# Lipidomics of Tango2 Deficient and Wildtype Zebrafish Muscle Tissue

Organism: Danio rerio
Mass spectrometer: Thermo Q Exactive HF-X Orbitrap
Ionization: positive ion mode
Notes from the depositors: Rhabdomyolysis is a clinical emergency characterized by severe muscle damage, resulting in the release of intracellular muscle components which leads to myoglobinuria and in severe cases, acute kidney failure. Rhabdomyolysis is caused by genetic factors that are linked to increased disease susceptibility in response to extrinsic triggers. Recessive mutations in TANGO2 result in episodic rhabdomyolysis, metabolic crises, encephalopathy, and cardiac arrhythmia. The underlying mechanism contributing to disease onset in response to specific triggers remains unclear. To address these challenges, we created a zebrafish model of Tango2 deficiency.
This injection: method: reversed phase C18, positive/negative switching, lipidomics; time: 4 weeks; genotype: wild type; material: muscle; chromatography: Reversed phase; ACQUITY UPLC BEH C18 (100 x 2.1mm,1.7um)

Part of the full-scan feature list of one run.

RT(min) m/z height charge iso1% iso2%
9.94 864.610 1.3e7 1 55 -
9.94 581.494 1.2e7 1 55 -
9.94 359.258 1.1e7 - - -
9.94 1660.191 1.0e7 1 97 -
9.94 826.552 9.2e6 1 62 -
9.94 1634.174 9.0e6 1 118 -
9.94 701.551 8.9e6 - - -
9.94 1672.192 8.5e6 1 85 -
9.94 364.261 6.3e6 - - -
9.94 1446.147 5.1e6 - - -
9.94 518.493 5.1e6 - - -
9.94 264.269 4.3e6 - - -
9.96 1496.214 4.5e7 1 85 39
9.96 1584.165 3.6e7 1 98 42
9.96 816.554 3.5e7 1 63 -
9.96 1500.141 2.8e7 1 95 -
9.96 698.556 2.3e7 1 52 -
9.96 754.575 2.0e7 1 45 -
9.96 737.642 2.0e7 - - -
9.96 675.536 1.8e7 1 50 -
9.96 754.536 1.7e7 - - -
9.96 1480.076 1.1e7 1 76 51
9.96 656.527 6.5e6 - - -
9.96 1557.185 6.3e6 - - -
9.96 639.499 5.3e6 - - -
9.96 384.326 4.4e6 - - -
9.96 1622.172 4.3e6 - - -
9.96 982.280 4.0e6 - - -
9.98 1528.133 4.1e7 1 84 -
9.98 983.876 3.8e7 1 71 24
9.98 1548.138 3.1e7 - - -
9.98 816.591 1.4e7 1 55 -
9.98 1527.150 1.2e7 - - -
9.98 774.601 1.2e7 - - -
9.98 963.906 1.1e7 1 57 -
9.98 426.810 7.7e6 - - -
9.98 1506.084 7.4e6 1 115 -
10.00 1636.188 2.0e7 1 106 49
10.00 764.577 1.1e7 1 34 -
10.00 814.598 5.1e6 - - -
10.00 860.577 4.1e6 - - -
10.00 693.544 3.2e6 - - -
10.03 522.597 1.0e7 1 39 -
10.03 589.483 8.8e6 - - -
10.03 496.340 6.2e6 - - -
10.03 571.473 6.2e6 - - -
10.03 796.524 6.1e6 - - -
10.03 911.634 5.7e6 - - -
10.03 789.599 3.8e6 - - -
10.03 1352.374 3.2e6 - - -
10.03 823.545 2.9e6 - - -
10.03 226.135 2.6e6 - - -
10.05 1605.171 5.2e7 - - -
10.05 218.845 1.4e7 - - -
10.05 606.509 6.3e6 - - -
10.05 1424.394 3.0e6 - - -
10.07 928.644 9.5e6 1 66 -
10.07 904.591 7.1e6 1 58 -
10.07 311.258 4.8e6 - - -
10.09 1524.101 5.2e7 1 82 43
10.09 1498.086 2.5e7 1 103 53
10.09 1536.103 1.4e7 1 115 -
10.09 887.566 1.0e7 - - -
10.09 886.634 8.7e6 1 51 -
10.09 698.512 5.0e6 - - -
10.09 725.531 3.0e6 - - -
10.11 1562.118 1.5e7 1 106 -
10.11 1506.049 1.3e7 - - -
10.11 1534.086 5.9e6 - - -
10.13 1512.139 2.9e7 1 91 50
10.13 690.507 9.9e6 1 56 -
10.13 1548.102 8.8e6 - - -
10.13 1686.209 5.9e6 - - -
10.13 339.289 5.4e6 - - -
10.13 1534.174 4.3e6 - - -
10.13 1662.202 3.8e6 - - -
10.13 781.626 3.0e6 - - -
10.13 1205.336 2.7e6 - - -
10.15 1538.155 3.9e7 1 98 -
10.15 1626.186 3.9e7 1 80 60
10.15 1588.175 2.0e7 1 112 -
10.15 1574.121 1.8e7 1 84 -
10.15 1615.176 1.3e7 - - -
10.15 750.591 9.9e6 - - -
10.15 549.489 9.9e6 1 53 -
10.15 1598.161 7.8e6 1 99 -
10.15 704.557 7.1e6 - - -
10.15 1652.199 5.3e6 - - -
10.15 788.523 4.3e6 - - -
10.17 878.627 5.0e7 1 65 16
10.17 632.526 2.9e7 - - -
10.17 830.570 2.3e7 1 42 -
10.17 520.509 1.8e7 1 48 -
10.17 700.572 1.7e7 1 32 -
10.17 264.269 1.7e7 - - -
10.17 337.274 1.5e7 - - -
10.17 1668.198 6.6e6 1 91 80
10.17 502.499 4.9e6 - - -
10.17 890.628 4.7e6 - - -
10.17 1623.189 3.8e6 - - -
